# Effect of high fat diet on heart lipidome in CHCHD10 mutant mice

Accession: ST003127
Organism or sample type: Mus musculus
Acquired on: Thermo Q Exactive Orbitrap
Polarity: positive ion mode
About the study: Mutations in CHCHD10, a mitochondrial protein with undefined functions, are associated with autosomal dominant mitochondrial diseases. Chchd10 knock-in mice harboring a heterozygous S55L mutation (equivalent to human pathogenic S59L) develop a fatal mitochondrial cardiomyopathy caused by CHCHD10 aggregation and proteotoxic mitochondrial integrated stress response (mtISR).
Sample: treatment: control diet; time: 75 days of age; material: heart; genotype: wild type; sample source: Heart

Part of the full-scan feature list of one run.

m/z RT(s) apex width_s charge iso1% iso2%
830.6612 1269 2.2e6 16 1 57 -
607.5852 1269 1.8e6 11 1 21 -
792.6680 1269 1.6e6 11 1 61 16
630.6179 1269 3.5e5 8 - - -
618.5450 1269 2.8e5 8 - - -
874.7354 1269 2.8e5 6 - - -
790.6550 1271 1.8e6 9 1 66 -
728.6393 1271 1.3e6 14 1 43 -
724.6081 1271 9.7e5 21 1 52 -
759.6082 1271 8.3e5 19 1 61 -
795.6088 1271 8.0e5 9 1 43 -
770.5994 1271 5.0e5 18 1 46 -
734.5984 1271 3.2e5 9 - - -
729.5628 1271 2.9e5 19 - - -
907.6984 1271 2.5e5 19 - - -
849.6809 1272 1.3e6 9 1 53 18
804.6459 1272 1.2e6 9 1 56 -
929.7366 1272 6.6e5 8 1 51 -
657.5064 1273 3.3e6 14 1 44 13
808.6633 1273 2.5e6 15 - - -
811.6627 1273 2.1e6 8 1 56 -
880.6754 1273 8.3e5 8 1 64 -
924.7832 1273 6.7e5 18 1 54 -
927.7233 1273 5.0e5 22 1 52 -
694.5967 1273 4.4e5 12 1 57 -
569.5687 1273 3.5e5 8 - - -
833.7090 1274 2.7e6 11 1 60 14
683.5226 1274 1.4e6 6 1 40 -
880.6187 1274 9.2e5 7 1 75 43
822.6219 1274 8.7e5 6 - - -
699.4955 1274 8.1e5 8 1 53 -
855.6929 1274 5.6e5 6 - - -
604.6023 1274 5.2e5 8 - - -
898.6529 1274 3.3e5 12 1 75 -
865.6530 1274 2.8e5 6 - - -
407.3151 1274 2.8e5 6 - - -
736.6439 1274 2.7e5 9 - - -
784.6656 1275 6.2e6 9 1 49 13
839.6388 1275 3.0e6 8 1 54 22
858.6363 1275 2.8e6 9 1 55 43
